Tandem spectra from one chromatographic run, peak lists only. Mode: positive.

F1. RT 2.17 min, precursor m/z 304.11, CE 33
strong (>30%): 286.87
medium (5-30%): 198.99
weak (<5%): 285.44

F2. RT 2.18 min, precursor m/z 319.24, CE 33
strong (>30%): 277.26 284.17 302.16
medium (5-30%): 278.30 285.24 301.36 303.24
weak (<5%): 259.11

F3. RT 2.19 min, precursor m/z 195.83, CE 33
strong (>30%): 163.95
medium (5-30%): 163.16 177.09 178.01 181.67
weak (<5%): 179.11

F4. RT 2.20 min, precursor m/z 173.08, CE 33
strong (>30%): 155.06 156.05
medium (5-30%): 137.05 140.92 154.05 173.06
weak (<5%): 88.00 126.09 127.12 132.11 144.92 145.95 159.01

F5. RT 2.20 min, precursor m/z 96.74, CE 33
strong (>30%): 96.79
weak (<5%): 67.89

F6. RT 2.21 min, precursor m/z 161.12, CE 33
strong (>30%): 143.93

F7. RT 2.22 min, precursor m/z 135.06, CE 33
strong (>30%): 88.90 135.08
weak (<5%): 87.99 106.93 116.90

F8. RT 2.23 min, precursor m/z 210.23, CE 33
strong (>30%): 192.13 193.16
medium (5-30%): 191.13

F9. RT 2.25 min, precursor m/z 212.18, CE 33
strong (>30%): 193.16 194.11
medium (5-30%): 192.08 195.08

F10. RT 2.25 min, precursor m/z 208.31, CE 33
strong (>30%): 191.14 192.13
medium (5-30%): 190.06

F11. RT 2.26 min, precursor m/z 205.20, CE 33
strong (>30%): 187.97

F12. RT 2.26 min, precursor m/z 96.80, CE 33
strong (>30%): 95.98 96.91

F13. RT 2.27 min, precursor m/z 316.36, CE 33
strong (>30%): 101.95
medium (5-30%): 123.00 184.07
weak (<5%): 103.10 114.87 124.11 128.04 132.95 255.09

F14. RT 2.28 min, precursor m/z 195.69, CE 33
strong (>30%): 163.87
medium (5-30%): 163.13 177.00 181.66
weak (<5%): 178.01

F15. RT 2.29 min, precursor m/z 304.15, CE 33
strong (>30%): 286.95
medium (5-30%): 199.10 286.33
weak (<5%): 111.02 198.48 285.49

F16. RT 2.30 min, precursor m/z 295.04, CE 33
strong (>30%): 223.69 261.70
medium (5-30%): 193.14 232.97 250.55 276.47 277.29
weak (<5%): 122.98 143.24 232.30 248.30 251.48 263.00

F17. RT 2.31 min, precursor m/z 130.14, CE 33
strong (>30%): 130.05
weak (<5%): 73.97 110.91

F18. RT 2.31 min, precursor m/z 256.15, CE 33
strong (>30%): 239.22

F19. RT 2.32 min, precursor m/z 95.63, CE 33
strong (>30%): 94.92 95.98

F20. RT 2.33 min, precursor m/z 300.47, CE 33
strong (>30%): 193.30
medium (5-30%): 216.14 234.12
weak (<5%): 101.97 123.03 130.04 159.02 206.08 234.80

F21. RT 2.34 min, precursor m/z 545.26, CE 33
strong (>30%): 330.10 366.02 528.04
medium (5-30%): 348.24 491.94 527.25

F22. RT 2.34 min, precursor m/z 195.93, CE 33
strong (>30%): 163.94
medium (5-30%): 181.60
weak (<5%): 177.05 177.98 178.99

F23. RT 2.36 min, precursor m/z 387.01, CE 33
strong (>30%): 190.15 352.08
medium (5-30%): 174.08 322.92 351.00 369.17
weak (<5%): 224.26 225.13 272.34 289.08 326.30 328.33 342.47 348.14 349.71 355.11 368.38 370.30

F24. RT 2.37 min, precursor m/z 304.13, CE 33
strong (>30%): 286.81
medium (5-30%): 199.06
weak (<5%): 285.27

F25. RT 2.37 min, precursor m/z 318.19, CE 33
strong (>30%): 205.00 229.15 247.05 265.06 300.94
medium (5-30%): 179.00 180.14 187.10
weak (<5%): 120.99 282.78

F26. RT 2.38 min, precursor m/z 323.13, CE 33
strong (>30%): 156.96 184.94 304.37 305.28
medium (5-30%): 132.06 160.05 185.93 202.28 253.12 256.26 260.07 278.32 286.75 287.38 290.04 290.77 295.05 314.44

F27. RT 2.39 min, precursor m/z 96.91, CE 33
strong (>30%): 96.90
weak (<5%): 68.94 78.97

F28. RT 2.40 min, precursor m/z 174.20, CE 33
strong (>30%): 118.07 156.18 157.05 174.15
medium (5-30%): 71.90 99.84 113.97 119.15 127.02 128.03 129.95 131.99 140.98 141.98 145.02 155.06
weak (<5%): 147.10 159.16

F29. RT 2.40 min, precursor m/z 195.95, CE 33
strong (>30%): 163.89
medium (5-30%): 163.16 177.11 181.78
weak (<5%): 178.00

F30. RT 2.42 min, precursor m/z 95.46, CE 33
strong (>30%): 94.90 95.93

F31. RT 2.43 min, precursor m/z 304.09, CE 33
strong (>30%): 286.83
medium (5-30%): 199.07 286.18
weak (<5%): 285.14

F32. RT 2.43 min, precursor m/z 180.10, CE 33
strong (>30%): 133.03 134.01 163.16
medium (5-30%): 132.13 135.08 147.96 161.08 162.18
weak (<5%): 123.08 146.91 151.01 151.95

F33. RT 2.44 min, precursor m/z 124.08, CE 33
strong (>30%): 107.00 123.93
medium (5-30%): 67.83 106.07
weak (<5%): 95.05

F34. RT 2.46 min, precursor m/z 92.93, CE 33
strong (>30%): 92.94
medium (5-30%): 60.91 74.91

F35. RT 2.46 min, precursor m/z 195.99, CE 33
strong (>30%): 163.88
medium (5-30%): 163.22 177.15 178.12 181.78
weak (<5%): 179.00

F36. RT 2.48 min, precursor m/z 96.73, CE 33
strong (>30%): 96.92
weak (<5%): 68.83

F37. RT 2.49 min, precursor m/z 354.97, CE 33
strong (>30%): 193.11

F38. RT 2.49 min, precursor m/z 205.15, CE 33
strong (>30%): 185.94 187.03
medium (5-30%): 148.87 169.10 170.02 188.07
weak (<5%): 174.01

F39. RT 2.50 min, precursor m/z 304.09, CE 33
strong (>30%): 286.79
medium (5-30%): 199.15 225.01
weak (<5%): 285.53

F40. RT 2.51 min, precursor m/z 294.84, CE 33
strong (>30%): 277.78
medium (5-30%): 232.81
weak (<5%): 136.06 197.87 223.71 250.95 261.99 276.20

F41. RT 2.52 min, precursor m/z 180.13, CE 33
strong (>30%): 132.99 134.05 163.03
medium (5-30%): 132.04 135.04 147.96 160.91 162.09
weak (<5%): 122.96 137.13 151.02 152.02 180.21

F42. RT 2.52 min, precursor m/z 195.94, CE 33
strong (>30%): 163.85
medium (5-30%): 177.06
weak (<5%): 178.06 178.96 181.90

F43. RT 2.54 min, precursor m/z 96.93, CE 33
strong (>30%): 96.85
weak (<5%): 68.92

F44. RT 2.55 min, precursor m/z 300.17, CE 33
strong (>30%): 283.22
weak (<5%): 281.20

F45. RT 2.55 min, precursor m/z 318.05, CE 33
strong (>30%): 138.96 300.73
medium (5-30%): 180.08
weak (<5%): 121.00 299.62

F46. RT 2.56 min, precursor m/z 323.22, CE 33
strong (>30%): 185.02 202.99
medium (5-30%): 160.95 186.09 305.16
weak (<5%): 160.29 203.95

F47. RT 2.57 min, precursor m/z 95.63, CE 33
strong (>30%): 94.85 95.97

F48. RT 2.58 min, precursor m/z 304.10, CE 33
strong (>30%): 286.91
medium (5-30%): 199.11 286.29
weak (<5%): 111.04

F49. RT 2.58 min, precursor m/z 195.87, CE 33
strong (>30%): 163.84
medium (5-30%): 163.03 177.13
weak (<5%): 178.09 179.02 181.94

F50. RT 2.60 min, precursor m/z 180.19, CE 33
strong (>30%): 133.08 134.00 163.19
medium (5-30%): 132.00 135.00 148.03 151.00 152.11 161.09 162.19
weak (<5%): 123.06 136.03 137.02 144.97 146.93 149.05 180.05

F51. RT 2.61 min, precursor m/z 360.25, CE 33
strong (>30%): 162.90 181.03
medium (5-30%): 180.23 197.01 198.05 325.06
weak (<5%): 342.60

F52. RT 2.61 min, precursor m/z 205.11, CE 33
strong (>30%): 186.09 187.04
medium (5-30%): 149.07 168.98 170.10 174.03
weak (<5%): 172.02 188.08

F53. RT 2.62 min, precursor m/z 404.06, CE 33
strong (>30%): 225.08
medium (5-30%): 207.06
weak (<5%): 180.00 386.63

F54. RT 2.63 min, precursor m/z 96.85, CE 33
strong (>30%): 96.87
weak (<5%): 68.10

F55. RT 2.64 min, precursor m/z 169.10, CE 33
strong (>30%): 151.02
medium (5-30%): 150.15

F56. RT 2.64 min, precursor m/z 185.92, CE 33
strong (>30%): 110.00 166.90
medium (5-30%): 110.98 138.92 157.03 168.01 169.02
weak (<5%): 138.04

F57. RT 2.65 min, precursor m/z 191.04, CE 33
strong (>30%): 173.02
medium (5-30%): 161.04 172.14 174.19
weak (<5%): 107.80 118.65 129.87 133.08 144.30 154.29 155.11 160.11 163.19

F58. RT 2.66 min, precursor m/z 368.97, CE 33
strong (>30%): 185.06
medium (5-30%): 110.07

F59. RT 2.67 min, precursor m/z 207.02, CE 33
strong (>30%): 149.09 174.99 188.05 189.15 190.01 191.98
medium (5-30%): 95.00 97.16 111.13 134.85 136.90 140.13 149.97 165.05 170.37 171.28 173.84 179.16

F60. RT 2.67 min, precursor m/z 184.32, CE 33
strong (>30%): 109.92 167.12
medium (5-30%): 108.99
weak (<5%): 166.03

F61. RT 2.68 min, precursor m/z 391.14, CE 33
strong (>30%): 207.08
medium (5-30%): 206.09

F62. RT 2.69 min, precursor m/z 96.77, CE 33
strong (>30%): 95.80 96.89

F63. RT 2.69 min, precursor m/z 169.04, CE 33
strong (>30%): 150.16 151.05
medium (5-30%): 141.09
weak (<5%): 152.10

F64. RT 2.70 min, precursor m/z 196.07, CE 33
strong (>30%): 163.98
medium (5-30%): 163.19 181.72
weak (<5%): 176.99 178.02 179.05

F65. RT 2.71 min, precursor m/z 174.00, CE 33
strong (>30%): 156.08
medium (5-30%): 140.88 155.14 157.07
weak (<5%): 128.06 129.95 131.98 144.94 174.06

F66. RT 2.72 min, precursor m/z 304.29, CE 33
strong (>30%): 286.87
medium (5-30%): 199.04 286.15
weak (<5%): 271.15

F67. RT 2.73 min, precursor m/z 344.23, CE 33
strong (>30%): 327.29

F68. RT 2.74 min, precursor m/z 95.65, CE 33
strong (>30%): 94.87 95.82

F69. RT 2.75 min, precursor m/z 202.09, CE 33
strong (>30%): 155.21 156.01
medium (5-30%): 154.24 185.04
weak (<5%): 184.03

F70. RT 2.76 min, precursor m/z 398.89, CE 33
strong (>30%): 200.00
medium (5-30%): 153.96

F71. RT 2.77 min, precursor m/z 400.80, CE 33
strong (>30%): 200.07 201.01
medium (5-30%): 154.15 155.13
weak (<5%): 201.99 288.43

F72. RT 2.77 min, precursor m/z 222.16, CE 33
strong (>30%): 203.10 204.17 205.09
medium (5-30%): 83.98 119.05 136.90 149.16 153.07 166.10 171.12 175.13 177.02 178.13 179.08 193.22 195.09 206.25 207.17

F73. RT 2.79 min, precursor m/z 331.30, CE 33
strong (>30%): 298.91 316.94
medium (5-30%): 169.01 203.04 285.08 313.25
weak (<5%): 185.08 200.10 211.18 287.15 318.00

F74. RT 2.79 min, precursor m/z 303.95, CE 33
strong (>30%): 286.83
medium (5-30%): 199.03 225.17 285.26
weak (<5%): 223.11 224.22 260.12

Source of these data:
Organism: Nicotiana tabacum
Run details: strain: White Burley; material: leaf; method: LC-MS positive ion mode, Thermo LTQ
Title: M-CMV infected Nicotiana tabacum
Accession: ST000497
